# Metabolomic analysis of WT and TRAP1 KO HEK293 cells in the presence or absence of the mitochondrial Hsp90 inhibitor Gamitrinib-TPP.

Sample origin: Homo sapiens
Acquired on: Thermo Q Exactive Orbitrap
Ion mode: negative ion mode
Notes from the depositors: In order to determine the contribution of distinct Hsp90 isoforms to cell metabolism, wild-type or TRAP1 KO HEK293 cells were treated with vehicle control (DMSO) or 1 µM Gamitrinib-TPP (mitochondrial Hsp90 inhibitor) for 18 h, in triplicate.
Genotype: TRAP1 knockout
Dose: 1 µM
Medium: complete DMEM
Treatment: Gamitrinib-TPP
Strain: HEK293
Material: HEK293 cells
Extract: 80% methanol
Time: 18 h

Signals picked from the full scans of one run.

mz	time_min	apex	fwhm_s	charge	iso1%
259.091	10.34	1.1e6	13	1	10
167.021	10.34	8.4e5	5	-	-
154.062	10.36	1.6e7	13	1	7
143.108	10.36	6.1e5	20	-	-
245.043	10.38	2.5e6	11	1	8
292.016	10.40	1.1e6	12	-	-
112.986	10.40	6.9e5	24	-	-
167.021	10.42	1.1e6	11	1	6
288.076	10.42	1.1e6	7	1	9
155.002	10.44	5.0e6	81	-	-
172.958	10.44	1.9e6	11	-	-
304.071	10.44	6.9e5	10	1	8
127.015	10.50	8.9e5	14	-	-
297.973	10.50	4.4e5	7	-	-
215.033	10.52	3.8e7	10	1	7
130.957	10.52	2.1e6	7	-	-
126.003	10.54	3.3e6	5	-	-
181.966	10.54	2.8e6	22	-	-
146.065	10.54	1.4e6	5	-	-
183.963	10.54	9.0e5	22	-	-
319.006	10.54	6.4e5	8	1	13
320.092	10.54	6.1e5	6	-	-
108.013	10.56	2.7e6	5	-	-
130.889	10.58	6.5e5	11	-	-
92.928	10.60	2.5e6	7	-	-
128.892	10.60	5.7e5	12	1	14
112.999	10.62	1.7e6	446	-	-
140.976	10.62	7.8e5	12	-	-
142.973	10.62	7.0e5	11	-	-
195.976	10.62	6.1e5	14	-	-
193.979	10.62	5.5e5	13	-	-
70.946	10.62	5.3e5	16	-	-
249.022	10.64	2.1e6	15	1	4
125.007	10.64	7.6e5	15	-	-
258.921	10.64	6.4e5	19	-	-
165.040	10.64	6.0e5	23	-	-
109.041	10.64	5.6e5	6	-	-
79.957	10.64	4.6e5	7	-	-
124.007	10.66	7.5e7	15	1	0
125.011	10.66	2.0e6	15	-	-
94.925	10.66	1.6e6	8	-	-
127.015	10.66	9.4e5	9	-	-
379.083	10.66	7.0e5	18	1	14
384.972	10.66	6.8e5	34	-	-
89.024	10.68	3.4e6	8	-	-
94.991	10.68	1.2e6	25	-	-
128.055	10.68	5.6e5	6	-	-
215.033	10.70	1.2e8	5	1	6
208.935	10.70	2.3e7	43	-	-
130.062	10.70	3.0e6	5	-	-
209.934	10.70	2.4e6	43	-	-
94.925	10.70	2.3e6	8	-	-
286.912	10.70	2.3e6	5	-	-
88.040	10.70	1.5e6	5	-	-
214.049	10.70	1.3e6	6	-	-
250.093	10.70	1.1e6	15	-	-
166.039	10.70	1.1e6	5	-	-
135.030	10.70	1.1e6	5	-	-
319.006	10.70	1.1e6	5	-	-
146.046	10.70	1.0e6	5	-	-
132.946	10.70	9.7e5	26	-	-
288.909	10.70	9.2e5	7	-	-
134.895	10.70	9.0e5	5	-	-
174.947	10.70	6.4e5	21	-	-
72.943	10.70	6.3e5	16	-	-
179.056	10.70	6.2e5	5	-	-
232.925	10.70	5.8e5	9	-	-
96.988	10.70	5.1e5	23	-	-
87.973	10.70	4.6e5	13	-	-
124.011	10.70	4.3e5	15	-	-
280.104	10.72	1.8e7	14	1	11
312.908	10.72	2.8e6	22	1	23
271.004	10.72	2.7e6	20	-	-
377.086	10.72	2.6e6	18	-	-
160.061	10.72	2.1e6	13	-	-
252.942	10.72	2.0e6	22	-	-
378.098	10.72	1.6e6	13	1	17
112.986	10.72	1.2e6	15	-	-
316.080	10.72	7.9e5	12	1	13
270.077	10.72	7.2e5	9	-	-
174.964	10.72	7.1e5	21	-	-
286.070	10.72	4.7e5	13	-	-
176.056	10.72	4.4e5	15	-	-
145.062	10.74	5.1e8	15	1	6
181.039	10.74	1.7e7	15	1	6
127.051	10.74	1.5e7	15	1	6
330.919	10.74	3.6e6	19	1	24
198.954	10.74	1.6e6	20	-	-
125.036	10.74	1.2e6	16	-	-
254.939	10.74	8.0e5	22	-	-
311.912	10.74	7.6e5	21	-	-
173.082	10.74	6.4e5	19	-	-
336.899	10.74	6.0e5	23	1	26
276.932	10.74	5.9e5	20	-	-
251.945	10.74	5.5e5	22	-	-
80.917	10.74	5.0e5	13	-	-
197.958	10.74	4.5e5	22	-	-
308.099	10.76	1.4e6	13	1	13
109.041	10.76	1.0e6	7	1	4
329.923	10.76	9.3e5	20	-	-
234.931	10.76	6.9e5	22	-	-
226.986	10.76	4.5e5	9	-	-
146.059	10.78	3.5e6	15	1	7
112.999	10.78	1.9e6	58	-	-
130.957	10.78	1.6e6	11	-	-
292.059	10.78	7.3e5	9	-	-
129.039	10.78	6.5e5	22	-	-
78.919	10.78	4.4e5	13	-	-
155.002	10.80	2.0e6	13	-	-
145.070	10.80	1.5e6	13	-	-
145.052	10.80	8.0e5	14	-	-
291.131	10.80	6.1e5	12	-	-
145.073	10.80	5.5e5	9	-	-
199.001	10.80	5.2e5	14	-	-
145.049	10.80	4.4e5	13	-	-
350.017	10.81	4.3e5	11	-	-
203.021	10.83	2.3e6	14	1	5
145.107	10.83	8.0e5	13	-	-
75.009	10.83	6.6e5	227	-	-
118.051	10.85	2.0e6	13	-	-
260.979	10.85	6.5e5	14	-	-
145.015	10.85	6.4e5	19	-	-
262.976	10.85	5.7e5	13	-	-
96.970	10.87	7.8e6	18	1	1
210.932	10.89	9.1e6	45	-	-
92.928	10.89	3.1e6	21	-	-
168.043	10.89	3.1e6	9	1	4
211.931	10.89	7.6e5	43	-	-
94.925	10.91	2.0e6	14	-	-
131.046	10.93	1.7e7	10	1	5
96.970	10.93	8.2e6	8	-	-
195.051	10.93	3.4e6	12	1	5
98.967	10.93	2.8e6	24	-	-
113.036	10.93	1.3e6	10	1	6
114.020	10.93	9.8e5	43	1	7
212.928	10.93	6.6e5	22	-	-
343.091	10.95	2.1e6	21	1	11
282.065	10.95	2.0e6	13	1	9
318.042	10.95	1.4e6	13	1	9
167.023	10.95	5.3e5	7	-	-
141.017	10.97	2.9e6	14	-	-
130.957	10.99	3.4e6	7	-	-
88.004	10.99	1.6e6	82	-	-
132.954	10.99	1.4e6	10	-	-
74.025	11.05	2.1e6	16	1	2
305.045	11.05	1.7e6	20	1	11
129.056	11.05	5.4e5	87	1	9
307.115	11.07	1.3e7	16	1	12
89.024	11.07	4.1e6	10	-	-
187.072	11.10	8.0e5	15	1	9
662.108	11.10	5.6e5	12	1	24
104.035	11.12	3.8e6	6	-	-
75.009	11.16	6.2e5	33	-	-
270.066	11.20	5.4e5	15	1	8
104.035	11.22	5.2e6	11	1	3
161.994	11.22	8.3e5	10	-	-
278.001	11.26	1.2e6	11	-	-
97.041	11.26	6.4e5	46	-	-
236.078	11.28	1.9e6	14	1	9
174.088	11.28	5.3e5	15	1	7
664.124	11.31	6.4e5	14	1	25
155.002	11.35	4.5e6	36	1	3
328.115	11.35	6.2e5	11	1	14
266.088	11.37	1.9e6	11	1	10
321.088	11.39	4.9e5	16	1	15
141.017	11.41	4.9e6	33	-	-
328.059	11.41	1.6e6	19	1	13
304.061	11.41	5.4e5	14	1	11
635.148	11.41	5.2e5	14	1	28
87.020	11.43	5.1e5	122	-	-
306.077	11.45	7.6e7	15	1	11
613.166	11.45	1.0e6	13	1	25
129.056	11.45	5.4e5	6	-	-
127.015	11.47	1.0e6	45	-	-
218.036	11.47	9.2e5	12	1	5
97.041	11.47	6.3e5	7	-	-
272.089	11.47	4.3e5	15	1	12
242.080	11.49	8.2e6	17	1	7
168.043	11.49	4.0e6	18	1	4
489.143	11.49	5.2e5	14	1	17
155.002	11.53	4.5e6	8	-	-
154.028	11.53	5.9e5	19	-	-
146.046	11.55	1.8e8	6	-	-
128.035	11.57	1.3e7	7	-	-
119.035	11.58	4.0e6	386	-	-
593.147	11.58	4.7e5	13	1	26
146.040	11.62	1.7e6	9	-	-
88.004	11.62	1.3e6	12	-	-
146.051	11.62	1.1e6	15	-	-
329.112	11.62	9.1e5	15	1	12
146.054	11.62	7.4e5	14	-	-
293.099	11.62	5.6e5	27	-	-
146.055	11.62	5.3e5	11	-	-
102.056	11.64	1.3e6	9	1	5
168.028	11.64	1.1e6	18	1	6
147.043	11.64	1.0e6	15	1	6
228.049	11.64	9.3e5	18	1	10
146.046	11.66	2.8e8	12	1	6
128.035	11.66	1.7e7	13	1	6
308.099	11.66	1.6e6	11	1	14
75.009	11.66	6.0e5	7	-	-
286.060	11.68	2.3e7	14	1	9
315.081	11.68	3.6e6	14	1	12
166.018	11.68	1.5e6	14	1	4
101.024	11.70	9.1e5	11	-	-
455.096	11.70	5.6e5	13	1	14
87.009	11.72	1.3e6	40	-	-
127.015	11.72	9.5e5	6	-	-
129.039	11.72	8.3e5	6	-	-
112.999	11.74	1.7e6	333	-	-
337.063	11.74	7.9e5	15	-	-
89.024	11.76	4.0e6	5	-	-
320.011	11.76	1.0e6	17	-	-
112.986	11.76	7.9e5	12	-	-
115.040	11.76	7.1e5	438	-	-
160.062	11.80	4.9e5	13	-	-
155.002	11.82	4.6e6	244	-	-
88.004	11.82	1.4e6	436	-	-
301.065	11.82	8.0e5	10	1	10
97.041	11.82	6.8e5	46	-	-
302.099	11.84	7.2e5	12	1	14
218.067	11.84	6.3e5	15	1	8
287.050	11.88	6.4e5	9	-	-
115.004	11.88	6.2e5	16	-	-
143.108	11.88	5.8e5	36	-	-
132.030	11.90	5.9e7	15	1	0
133.034	11.90	2.6e6	15	1	18
161.046	11.90	9.2e5	6	-	-
114.020	11.90	9.0e5	5	-	-
101.024	11.90	8.5e5	13	-	-
88.040	11.90	7.5e5	17	-	-
231.062	11.93	2.9e6	11	1	9
110.985	11.95	5.2e5	17	-	-
114.020	11.97	8.4e5	15	-	-
127.015	11.99	9.5e5	22	-	-
75.009	11.99	6.3e5	437	-	-
170.046	11.99	4.8e5	14	1	7
94.981	11.99	4.6e5	52	-	-
188.056	12.01	2.9e7	13	1	8
89.024	12.01	4.1e6	28	-	-
261.073	12.01	2.3e6	14	1	9
225.062	12.01	9.3e5	17	1	9
101.024	12.01	8.9e5	13	-	-
112.986	12.01	8.3e5	18	-	-
145.051	12.01	8.3e5	12	-	-
468.129	12.01	7.1e5	15	1	18
239.077	12.03	3.2e7	17	1	9
179.056	12.03	2.1e7	17	1	7
161.046	12.03	1.7e6	13	1	7
273.038	12.03	1.4e6	13	1	8
308.099	12.05	1.6e6	13	1	12
283.030	12.05	4.9e5	18	-	-
215.033	12.07	2.2e7	13	1	6
208.935	12.09	3.3e6	13	-	-
210.932	12.09	1.4e6	13	-	-
141.017	12.12	6.9e6	50	-	-
200.057	12.14	5.0e5	13	1	9
172.958	12.16	2.6e6	20	-	-
232.979	12.16	5.7e5	19	-	-
171.007	12.22	1.4e6	15	1	4
174.032	12.22	5.8e5	11	-	-
174.047	12.27	6.6e5	14	-	-
114.020	12.29	1.5e6	26	1	5
87.009	12.29	1.2e6	6	-	-
174.041	12.31	1.3e8	10	1	7
130.051	12.31	2.7e6	17	1	6
112.986	12.31	7.4e5	14	1	2
156.030	12.31	6.6e5	19	1	6
175.038	12.33	4.5e5	17	-	-
87.009	12.35	1.2e6	7	-	-
143.108	12.39	5.6e5	23	-	-
221.060	12.41	6.2e6	17	1	8
78.959	12.41	2.3e6	7	-	-
468.129	12.41	9.3e5	15	1	17
127.015	12.41	9.1e5	20	-	-
210.029	12.43	2.9e7	13	1	5
232.010	12.43	1.5e6	17	1	5
166.994	12.43	1.1e6	227	-	-
632.106	12.43	5.5e5	10	1	16
96.970	12.45	8.0e6	19	-	-
192.018	12.45	2.9e6	13	1	4
421.065	12.45	2.5e6	11	1	9
112.986	12.45	7.4e5	16	-	-
443.047	12.45	5.7e5	16	1	10
146.046	12.47	2.3e6	10	1	5
344.039	12.47	4.2e5	10	1	14
141.017	12.49	4.5e6	6	-	-
426.023	12.53	2.0e6	16	1	11
288.006	12.53	6.9e5	11	-	-
333.059	12.55	6.8e5	10	1	11
203.068	12.55	5.6e5	7	1	9
613.146	12.55	4.5e5	10	1	24
141.017	12.57	4.7e6	10	-	-
168.991	12.57	2.2e6	11	1	3
246.968	12.57	1.9e6	7	1	2
174.947	12.57	1.1e6	5	-	-
324.946	12.57	8.5e5	7	-	-
302.534	12.60	1.4e6	15	2	22
383.113	12.60	6.3e5	10	1	14
606.077	12.62	1.2e7	13	1	20
252.924	12.62	1.2e6	5	-	-
229.012	12.62	1.2e6	16	1	6
234.914	12.62	6.1e5	5	-	-
326.935	12.62	4.8e5	5	-	-
254.913	12.64	3.4e6	6	-	-
314.880	12.64	1.2e6	5	-	-
266.968	12.66	1.2e6	8	1	3
78.959	12.68	3.4e6	5	-	-
326.989	12.68	8.8e5	10	1	8
114.020	12.68	6.8e5	11	-	-
145.062	12.70	7.1e5	5	-	-
96.966	12.70	4.6e5	5	-	-
89.024	12.72	3.8e6	19	-	-
117.019	12.72	3.2e6	17	1	4
127.015	12.72	9.2e5	9	-	-
112.986	12.74	7.5e5	14	-	-
176.936	12.76	2.8e7	21	1	0
78.959	12.76	4.7e6	14	-	-
174.947	12.76	4.2e6	41	-	-
132.946	12.76	1.5e6	27	-	-
147.030	12.76	1.1e6	17	1	7
134.943	12.76	4.4e5	24	-	-
194.946	12.79	8.3e7	21	1	0
96.970	12.79	7.5e7	26	1	0
292.924	12.79	2.1e7	24	1	1
512.823	12.79	2.4e6	22	1	5
390.901	12.79	2.3e6	24	-	-
414.846	12.79	1.5e6	23	1	6
216.928	12.79	1.4e6	49	-	-
101.024	12.81	8.2e5	9	-	-
610.805	12.81	7.8e5	24	1	6
488.878	12.81	5.9e5	22	-	-
194.943	12.83	1.4e6	13	-	-
314.906	12.83	1.3e6	49	-	-
194.939	12.83	6.0e5	23	-	-
156.991	12.83	5.4e5	435	-	-
96.967	12.83	4.5e5	17	-	-
178.973	12.85	1.8e6	52	-	-
135.945	12.87	7.4e5	20	-	-
143.108	12.87	5.4e5	37	-	-
89.024	12.89	3.7e6	9	-	-
357.000	12.94	6.3e5	22	1	10
196.895	12.94	5.8e5	40	-	-
78.959	12.96	2.9e6	12	-	-
259.022	12.96	1.4e6	21	1	7
412.883	12.96	1.3e6	44	-	-
129.056	12.98	5.0e5	13	-	-
117.019	13.04	5.2e5	358	-	-
89.024	13.13	3.6e6	18	-	-
101.024	13.13	1.4e6	29	1	5
83.025	13.13	4.3e5	400	-	-
96.970	13.17	3.0e7	18	-	-
145.014	13.17	4.8e6	14	1	6
334.880	13.17	1.8e6	48	1	6
112.986	13.20	6.9e5	32	-	-
141.017	13.26	4.1e6	40	-	-
308.099	13.28	6.0e5	13	1	14
97.041	13.30	5.7e5	5	-	-
101.024	13.35	8.5e5	212	-	-
230.991	13.37	7.6e5	16	-	-
133.014	13.39	4.7e7	17	1	5
115.004	13.41	2.3e6	18	1	5
168.991	13.41	7.3e5	17	-	-
129.056	13.43	4.9e5	355	-	-
96.970	13.52	1.3e7	16	-	-
89.025	13.52	3.5e6	31	-	-
78.959	13.54	1.2e6	23	-	-
112.986	13.54	6.7e5	230	-	-
565.051	13.56	5.0e6	13	1	17
259.023	13.56	1.5e6	15	1	7
293.486	13.56	1.3e6	14	2	27
603.969	13.56	5.3e5	15	1	14
252.491	13.56	5.2e5	15	-	-
505.989	13.58	1.5e7	15	1	12
263.475	13.58	2.3e6	16	2	22
426.023	13.58	2.2e6	15	1	12
587.982	13.58	7.8e5	16	1	24
217.003	13.58	6.6e5	19	1	6
357.000	13.58	5.0e5	15	1	8
527.971	13.62	4.4e5	18	1	13
394.846	13.62	4.4e5	46	-	-
314.880	13.67	2.1e6	28	-	-
143.108	13.67	4.8e5	332	-	-
254.914	13.69	4.5e6	33	-	-
236.903	13.69	5.7e5	33	-	-
402.995	13.71	2.2e6	15	1	11
97.041	13.73	7.1e5	339	1	6
374.847	13.73	5.0e5	25	1	15
141.017	13.82	4.4e6	30	-	-
175.036	13.84	4.1e6	16	1	6
132.030	13.84	1.6e6	16	1	5
96.970	13.86	7.7e6	43	-	-
252.924	13.86	2.4e6	54	-	-
330.902	13.86	8.6e5	38	1	16
135.945	13.86	8.4e5	27	1	4
152.986	13.88	6.0e5	18	-	-
234.914	13.91	1.2e6	55	-	-
312.891	13.91	7.9e5	42	-	-
174.947	13.93	5.3e6	57	-	-
89.025	13.93	3.5e6	22	-	-
